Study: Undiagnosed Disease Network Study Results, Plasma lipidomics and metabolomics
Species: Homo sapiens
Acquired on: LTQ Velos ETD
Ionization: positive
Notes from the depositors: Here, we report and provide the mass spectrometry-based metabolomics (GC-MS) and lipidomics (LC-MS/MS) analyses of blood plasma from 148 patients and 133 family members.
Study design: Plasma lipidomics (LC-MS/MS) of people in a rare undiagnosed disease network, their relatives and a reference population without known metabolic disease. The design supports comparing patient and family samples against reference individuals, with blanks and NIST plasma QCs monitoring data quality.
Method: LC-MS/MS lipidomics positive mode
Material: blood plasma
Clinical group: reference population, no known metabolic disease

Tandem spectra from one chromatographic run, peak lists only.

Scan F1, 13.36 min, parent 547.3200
529.5453,100%;530.4201,44%;528.5828,26%;487.1405,24%;417.2735,21%;489.3890,14%;512.3401,12%;511.3902,10%;459.1418,9%;503.3920,9%;485.3616,7%;501.4954,7%;471.4588,6%;309.3025,6%

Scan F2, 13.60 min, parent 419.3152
275.0982,100%;127.0883,66%;419.3129,54%;401.3380,35%;293.2246,28%;402.2362,12%;71.0570,9%;289.2685,9%;149.0560,9%;261.1237,8%;359.3008,8%;363.2411,7%;141.1302,5%;400.4846,5%

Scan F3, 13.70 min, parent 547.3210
529.5126,100%;530.3808,51%;417.2938,29%;528.6183,23%;489.3794,18%;487.3559,13%;512.3503,12%;459.3003,12%;503.2011,11%;538.6012,8%;501.4997,6%;511.1119,5%;486.7279,5%;471.3881,5%

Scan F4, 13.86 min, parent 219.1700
201.0767,100%;159.1852,39%;177.1564,31%;191.1197,23%;161.1526,20%;163.1924,16%;123.1319,9%;107.1114,9%;175.1759,9%;149.1142,7%;111.1246,5%;145.1052,5%;109.1297,4%;202.0117,4%

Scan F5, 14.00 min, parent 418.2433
275.1786,100%;401.1942,80%;127.0699,67%;402.2569,27%;293.1434,26%;149.0863,23%;85.1068,20%;359.2107,14%;289.2740,11%;261.1518,11%;363.2607,9%;331.3410,9%;384.2732,9%;361.3091,9%

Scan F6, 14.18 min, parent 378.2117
360.1312,100%;361.1189,89%;99.0408,64%;115.0158,40%;97.0892,39%;113.0974,28%;157.0652,28%;101.0635,27%;248.2393,26%;123.1328,26%;343.1411,21%;318.1620,19%;141.1163,19%;114.0464,18%

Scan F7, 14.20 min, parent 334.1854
317.1873,100%;316.1686,77%;215.2272,36%;157.1172,30%;101.1358,29%;97.1347,28%;169.1227,27%;109.0360,27%;149.1656,25%;115.0907,23%;171.1471,22%;99.0359,21%;274.2215,19%;111.1488,18%

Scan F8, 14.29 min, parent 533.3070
515.4059,100%;524.7751,74%;516.3478,40%;473.2769,36%;475.2403,23%;445.2678,22%;498.2901,21%;403.3678,20%;497.3474,18%;514.3148,16%;487.4485,13%;489.3521,11%;343.3194,11%;419.2556,11%

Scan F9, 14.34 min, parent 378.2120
360.1961,100%;361.1761,85%;99.1243,53%;248.1753,33%;157.1258,32%;113.1278,31%;115.1328,29%;114.1202,29%;111.1131,23%;101.1144,23%;123.1129,22%;141.1801,20%;290.3063,17%;318.2430,13%

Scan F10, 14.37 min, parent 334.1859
317.2045,100%;316.2568,64%;101.0720,30%;113.0341,24%;171.1984,23%;99.0150,23%;115.0408,21%;169.1777,19%;299.1975,18%;157.2045,18%;167.1118,16%;123.0644,14%;215.1011,13%;274.2636,12%

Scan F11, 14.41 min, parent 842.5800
824.4279,100%;783.5721,56%;702.6145,51%;712.4122,36%;781.9655,32%;825.4592,29%;598.4506,21%;806.6188,19%;652.3749,16%;466.0506,15%;784.6797,14%;560.4435,14%;670.5684,14%;476.4337,13%

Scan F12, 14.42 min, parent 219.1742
203.1444,100%;201.2067,37%;159.0747,34%;177.2008,18%;191.2273,10%;163.1991,10%;175.1290,9%;173.1968,8%;149.1014,5%

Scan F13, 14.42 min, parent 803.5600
219.1745,100%;220.1778,78%;221.1808,18%;184.0732,4%

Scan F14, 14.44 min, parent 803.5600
219.1455,100%;220.1346,76%;786.3525,75%;221.0906,19%;730.4286,13%;784.9682,12%;729.2861,7%;203.1329,6%;673.5204,5%;204.1298,4%

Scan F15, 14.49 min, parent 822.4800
604.3448,100%;766.4828,23%;804.6680,15%;762.5090,12%;763.5392,8%;386.1747,7%;518.3182,6%;764.5592,6%;803.8406,5%;805.6718,5%;737.2108,5%

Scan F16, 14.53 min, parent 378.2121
360.2673,100%;361.1623,85%;99.1233,56%;115.0850,55%;157.0296,42%;113.0002,41%;318.1023,35%;97.0677,34%;248.1991,32%;111.1100,30%;123.1387,24%;141.0510,24%;343.1989,22%;85.1158,15%

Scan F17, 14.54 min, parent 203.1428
203.1451,100%;143.0850,60%;161.1509,57%;185.0854,53%;175.1218,29%;133.0910,22%;142.1782,18%;162.0264,14%;145.1540,11%;121.1351,10%;159.1023,8%;157.1305,7%;160.1503,3%;169.1795,3%

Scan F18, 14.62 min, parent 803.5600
219.1581,100%;220.1689,76%;786.6432,58%;785.7394,28%;221.1732,20%;730.5591,14%;203.1373,6%;729.6434,5%;784.5040,5%;673.4935,5%;204.1373,4%

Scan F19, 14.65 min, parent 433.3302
289.0965,100%;275.1708,88%;141.1198,83%;127.0995,67%;85.1167,47%;415.4106,44%;307.2048,29%;416.2855,28%;293.2678,24%;149.0287,13%;373.2459,8%;375.2538,6%

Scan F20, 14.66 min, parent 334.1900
317.2616,100%;316.3140,98%;115.1051,33%;169.1398,32%;101.1231,32%;171.1192,30%;97.0768,27%;215.1873,25%;157.0911,24%;113.0638,22%;149.0796,19%;109.0799,16%;111.1443,13%;167.0803,13%

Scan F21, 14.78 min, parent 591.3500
535.3320,100%;573.5744,73%;574.4945,57%;533.4816,26%;531.3649,25%;461.3307,22%;572.8617,17%;503.2782,17%;555.5008,13%;517.4435,10%;545.3932,9%;556.4221,9%;491.4022,9%;547.4742,9%

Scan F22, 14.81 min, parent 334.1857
317.1831,100%;316.2358,75%;101.1006,37%;97.0655,25%;113.1155,24%;215.0997,24%;171.1291,22%;115.0098,22%;168.9865,21%;299.0604,19%;99.1333,16%;157.0666,15%;167.1817,14%;111.0850,14%

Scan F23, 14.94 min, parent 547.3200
529.4755,100%;530.3901,38%;528.5628,37%;417.3671,26%;489.3152,19%;487.3445,18%;459.3002,18%;503.4504,11%;512.1940,10%;433.2175,9%;511.2173,9%;538.8267,9%;345.3308,6%;473.3934,6%

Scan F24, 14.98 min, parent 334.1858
317.1887,100%;316.1893,57%;101.0700,24%;97.0940,24%;171.1430,24%;113.0604,18%;169.1899,17%;149.1351,17%;215.0784,16%;99.0993,16%;115.1403,14%;111.1241,12%;299.2484,12%;167.0813,10%

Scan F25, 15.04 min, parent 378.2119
360.3590,100%;361.2892,73%;99.0485,52%;115.0962,46%;97.0979,38%;157.0256,37%;343.2565,32%;123.0570,31%;113.0892,30%;248.2089,27%;101.0510,26%;141.0472,20%;359.3316,16%;137.0771,15%

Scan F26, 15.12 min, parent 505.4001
487.4268,100%;488.3179,47%;496.9592,27%;447.3949,21%;445.4083,20%;470.3770,19%;417.2331,16%;469.2607,15%;486.6770,14%;405.3285,13%;459.3857,12%;375.3062,11%;443.5335,8%;431.2889,8%

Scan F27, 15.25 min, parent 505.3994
487.4965,100%;488.3143,39%;486.7777,36%;445.3045,32%;443.2079,21%;447.4262,18%;417.1947,16%;405.2689,15%;496.7779,14%;461.3922,14%;470.3560,14%;459.2336,13%;391.3627,9%;469.4012,9%

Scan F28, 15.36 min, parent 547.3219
529.4517,100%;528.6285,45%;530.3840,40%;487.1287,21%;511.1170,19%;417.2043,16%;489.3297,15%;459.3341,12%;346.2465,11%;503.1922,10%;512.2625,10%;345.1189,8%;361.2604,7%;447.2865,7%

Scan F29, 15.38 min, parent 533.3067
515.4272,100%;524.8870,86%;516.3671,47%;473.2243,36%;475.3057,33%;514.7590,28%;403.2295,27%;497.4479,17%;445.3548,15%;498.3376,14%;343.1471,12%;457.3229,12%;521.8998,11%;433.2325,10%

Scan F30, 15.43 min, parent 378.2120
360.2442,100%;361.1516,75%;99.0308,74%;97.0965,56%;113.1052,44%;157.0479,40%;111.0286,39%;141.1883,38%;248.1294,35%;318.2343,34%;115.1123,33%;123.1321,32%;101.1260,26%;343.2277,25%

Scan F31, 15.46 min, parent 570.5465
272.2905,100%;225.2012,44%;553.3952,31%;254.3159,17%;328.3367,16%;496.5455,15%;271.2820,9%;135.1054,7%;149.1381,6%;552.4389,6%;137.0978,5%;514.5721,4%

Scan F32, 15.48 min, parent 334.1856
317.1811,100%;316.1918,81%;171.2038,34%;99.0844,29%;298.9668,27%;101.0742,24%;97.0920,24%;123.1530,23%;115.1457,22%;149.0710,19%;109.1487,19%;169.0781,19%;111.1419,18%;157.1654,18%

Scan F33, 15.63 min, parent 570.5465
272.3096,100%;225.2276,47%;254.3134,20%;328.3553,17%;553.4922,16%;496.5269,15%;135.0637,7%;271.3243,7%;149.1469,6%;137.1357,6%;207.1700,5%;123.1216,5%

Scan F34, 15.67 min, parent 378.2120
360.3812,100%;361.3047,60%;99.1160,58%;115.1109,51%;141.1130,42%;248.1913,41%;113.0040,39%;157.0964,36%;97.0698,35%;343.2609,27%;318.2689,25%;123.0562,23%;111.0434,20%;320.2840,15%

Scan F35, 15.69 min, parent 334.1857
317.2385,100%;316.2820,87%;101.1119,36%;97.0575,32%;113.1131,30%;171.2151,28%;274.2888,25%;169.1718,24%;157.1181,23%;299.2954,19%;109.0550,18%;167.1915,18%;115.1320,16%;149.1300,15%

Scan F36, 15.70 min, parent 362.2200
345.1663,100%;344.3155,33%;99.0093,19%;113.0133,18%;123.1638,13%;157.1165,12%;285.0818,9%;232.2254,9%;302.2004,8%;115.0647,8%;327.1926,7%;95.1218,6%;215.1013,6%;137.1451,5%

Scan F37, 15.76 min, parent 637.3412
431.1828,100%;375.1268,42%;581.2715,13%;367.2213,11%;353.2035,6%;311.2386,4%;417.1989,4%

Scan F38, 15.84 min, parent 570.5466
272.3219,100%;225.2302,47%;514.3193,43%;254.3154,19%;328.3689,16%;496.5661,14%;553.4506,10%;135.1437,10%;513.2850,6%;149.1765,5%;137.1304,5%

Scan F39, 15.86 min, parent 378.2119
360.3234,100%;361.1406,95%;99.0061,65%;156.9973,52%;97.0484,52%;115.0786,49%;318.2126,39%;248.1305,38%;113.0181,34%;343.2026,34%;359.4054,32%;231.1514,28%;123.0785,26%;141.1681,23%

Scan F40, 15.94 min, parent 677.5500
184.0732,100%;185.0769,26%;186.0776,11%

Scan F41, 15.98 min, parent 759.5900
184.0733,100%;699.4550,11%;700.4651,10%;185.0761,10%;299.0623,9%;123.0409,8%;195.0990,6%;639.4438,6%;329.0212,5%;281.0521,5%;342.0225,4%;504.8896,4%;737.6940,4%;610.9297,4%

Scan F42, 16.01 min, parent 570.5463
225.2379,100%;328.4028,39%;135.1535,19%;123.1351,13%;149.1672,11%;137.1338,10%;553.5254,10%;207.2249,9%

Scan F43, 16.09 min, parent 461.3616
289.0924,100%;141.1125,96%;461.3595,75%;307.1692,75%;303.1177,73%;155.1442,63%;99.1020,58%;321.2096,52%;443.4010,39%;444.2924,22%;83.1118,14%;148.9923,11%;401.2578,10%;403.3067,6%

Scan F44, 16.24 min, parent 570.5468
553.4911,100%;272.3246,50%;552.5867,24%;225.2220,23%;254.2787,14%;311.2792,12%;535.4193,11%;371.1460,9%;561.7718,9%;496.6774,9%;328.4040,8%;215.1790,5%;511.4262,5%;283.2991,4%

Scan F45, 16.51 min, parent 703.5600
184.0162,100%;185.0159,23%;685.5963,13%;684.6121,7%;186.0394,7%

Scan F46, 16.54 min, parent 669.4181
611.4843,100%;651.5106,76%;539.2742,28%;283.3043,27%;311.2835,21%;425.2666,19%;569.1802,18%;581.3575,17%;423.3092,16%;295.2160,15%;437.3281,14%;353.2185,14%;323.2395,14%;284.3417,13%

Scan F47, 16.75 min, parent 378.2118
360.3632,100%;361.2829,85%;99.0300,76%;113.0441,43%;115.1380,43%;157.0693,41%;141.0437,40%;359.4310,35%;343.2298,34%;248.1204,31%;123.0398,26%;101.1381,24%;111.0098,23%;109.0579,18%

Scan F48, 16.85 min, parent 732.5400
184.0516,100%;185.0619,24%;186.0656,7%

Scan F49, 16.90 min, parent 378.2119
360.1922,100%;361.1629,59%;99.1012,49%;115.0912,45%;248.1282,42%;157.1328,40%;113.0214,36%;101.1310,28%;123.1362,24%;318.3120,22%;343.1576,21%;137.1419,19%;111.0967,19%;95.0546,18%

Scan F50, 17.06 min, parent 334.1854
316.3368,100%;317.2299,96%;101.0595,48%;215.2088,34%;97.1331,32%;171.1423,31%;113.0922,30%;115.1343,28%;274.1602,25%;99.0700,23%;157.0945,21%;111.1217,21%;167.1165,19%;169.1993,18%

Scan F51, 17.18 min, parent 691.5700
184.0732,100%;185.0769,25%;186.0776,10%

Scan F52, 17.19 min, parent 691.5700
184.0775,100%;185.0661,26%;673.6501,12%;593.6097,12%;592.5963,11%;186.0612,10%;691.5649,7%;672.7007,7%

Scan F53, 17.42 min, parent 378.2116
360.3166,100%;361.1826,65%;99.0742,51%;157.1312,42%;115.0492,38%;248.1857,37%;97.1357,33%;141.1749,29%;123.0975,25%;111.0888,23%;343.3549,18%;318.3097,18%;359.3823,18%;101.1073,14%

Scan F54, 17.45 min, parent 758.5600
184.0733,100%;185.0770,21%;186.0778,8%;758.5669,8%

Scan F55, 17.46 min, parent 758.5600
184.0890,100%;185.0253,22%;186.0408,5%;698.5533,5%

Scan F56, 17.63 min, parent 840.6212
782.7309,100%;655.6714,63%;780.6035,13%;822.8439,13%;502.5332,10%;654.7178,9%;823.7200,8%;781.6899,7%;797.4101,6%;500.4333,6%;657.7045,5%;653.7182,4%;501.4858,4%;804.7050,4%

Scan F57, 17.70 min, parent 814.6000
629.6041,100%;628.6318,19%;627.6113,11%;673.5967,7%;756.6247,5%

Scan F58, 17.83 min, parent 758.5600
184.0295,100%;185.0266,21%;758.5576,6%;186.0419,5%

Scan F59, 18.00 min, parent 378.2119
360.2646,100%;361.1434,69%;99.0212,60%;115.0601,43%;141.1604,32%;113.1302,29%;318.2834,28%;101.1317,27%;157.0769,26%;248.1676,26%;359.3226,23%;111.1037,23%;343.1324,19%;369.4564,14%

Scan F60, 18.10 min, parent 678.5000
537.4782,100%;184.0732,18%;536.4734,13%;678.5024,9%;535.4767,7%;95.0853,5%;133.0858,4%;109.1010,4%

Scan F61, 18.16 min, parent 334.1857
317.2525,100%;316.3931,89%;215.1263,40%;97.1033,36%;115.1469,27%;101.0981,25%;169.1503,22%;171.1585,22%;99.1146,18%;167.1551,17%;109.1189,17%;113.1270,16%;204.1885,12%;288.2312,12%

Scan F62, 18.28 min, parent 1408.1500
704.6345,100%;703.7465,86%;887.6981,76%;886.7875,57%;888.6328,19%;705.5732,17%;718.6608,4%

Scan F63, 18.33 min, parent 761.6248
184.0912,100%;744.6350,77%;743.7593,70%;523.3618,49%;703.7654,48%;702.7638,34%;578.6769,24%;625.8303,20%;634.1096,20%;505.4741,19%;599.6063,18%;621.8658,16%;732.6951,16%;725.8793,16%

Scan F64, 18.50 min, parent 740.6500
184.0561,100%;710.8663,27%;185.0542,19%;721.7077,11%;722.7979,9%

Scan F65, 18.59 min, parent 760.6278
577.5631,100%;701.5558,40%;184.0734,27%;146.9819,11%;185.0771,6%

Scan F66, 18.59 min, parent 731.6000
184.0733,100%;185.0770,27%;186.0777,11%

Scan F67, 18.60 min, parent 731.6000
184.0302,100%;185.0667,29%;713.6932,18%;186.1237,12%

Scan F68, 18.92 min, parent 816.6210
758.6759,100%;631.7712,19%;675.6677,12%;184.1032,6%

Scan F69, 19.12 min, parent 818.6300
184.0507,100%;760.6166,31%;759.5783,19%;780.6292,18%;818.6272,11%

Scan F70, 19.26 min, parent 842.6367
184.0734,100%;659.5026,57%;146.9821,29%;637.5230,8%;569.3874,5%;295.9520,5%;436.3501,5%;545.4327,5%;480.1887,5%;414.1696,5%;572.1968,4%;107.8631,4%;149.9988,4%;198.0067,4%

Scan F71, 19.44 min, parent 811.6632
184.0894,100%;753.7814,16%;185.0647,11%

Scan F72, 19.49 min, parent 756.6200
184.0733,100%;185.0770,32%;186.0777,24%

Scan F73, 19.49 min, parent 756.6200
184.0659,100%;185.0704,32%;186.0508,20%

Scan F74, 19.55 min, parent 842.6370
784.6722,100%;783.6218,17%;657.6563,12%

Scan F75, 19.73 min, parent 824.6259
184.0732,100%;185.0773,22%;162.9560,12%;765.4706,10%;164.9544,8%;793.4355,7%;210.0571,6%;325.9361,6%;124.1444,6%;302.8026,5%;692.4899,5%;107.9307,5%

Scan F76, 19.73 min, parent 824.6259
765.5595,100%;766.6055,45%;764.5944,14%;641.6422,5%;807.7191,4%

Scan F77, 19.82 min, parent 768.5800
184.0599,100%;185.0511,20%;709.6080,10%;587.7037,8%;527.4172,7%

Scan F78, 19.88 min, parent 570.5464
272.3229,100%;225.2411,41%;553.4707,23%;496.5998,15%;328.3773,12%;135.1218,8%;149.1410,6%;137.1165,5%;552.5136,4%;514.6719,4%

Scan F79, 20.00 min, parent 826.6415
767.6132,100%;768.6263,39%;641.5326,22%;464.3927,20%;808.7585,18%;797.4611,16%;766.6683,14%;462.4460,10%;794.6168,9%;790.6251,8%;780.5023,7%;809.8091,7%;643.6168,7%;184.1107,6%

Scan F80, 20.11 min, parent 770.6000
184.0318,100%;185.0690,21%

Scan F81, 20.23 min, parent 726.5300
365.2999,100%;364.3069,82%;366.2890,33%;362.3099,29%;707.6260,27%;708.6140,26%;361.3381,17%;363.3777,14%

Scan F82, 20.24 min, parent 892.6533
834.7640,100%;761.6955,15%;833.6450,11%;874.8180,8%;490.4517,6%

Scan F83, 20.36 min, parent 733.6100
184.0957,100%;185.0795,30%;715.7318,20%;186.0660,13%

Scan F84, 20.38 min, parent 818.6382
760.7103,100%;759.6282,30%;184.1387,13%;758.7192,6%;690.2346,4%

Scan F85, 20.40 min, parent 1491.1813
943.7863,100%;760.6704,75%;731.6921,52%;774.6788,9%;943.1726,9%

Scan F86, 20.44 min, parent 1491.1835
944.8153,100%;761.7593,69%;945.8435,62%;732.7715,52%;943.9065,50%;760.7234,42%;762.7576,35%;731.7338,29%;733.7756,24%;775.8279,7%;774.8904,6%

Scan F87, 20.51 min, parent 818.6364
760.7473,100%;184.0597,12%;759.8130,10%;677.8580,4%

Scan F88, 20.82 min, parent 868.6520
810.6671,100%;809.5995,14%;808.6380,11%

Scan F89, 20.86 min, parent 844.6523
786.7227,100%;659.7072,13%;785.6543,11%

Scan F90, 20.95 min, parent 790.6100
184.0734,100%;185.0770,37%;186.0778,34%;187.0812,7%

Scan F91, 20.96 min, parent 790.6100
184.0700,100%;185.0631,41%;186.0582,31%;187.0613,7%
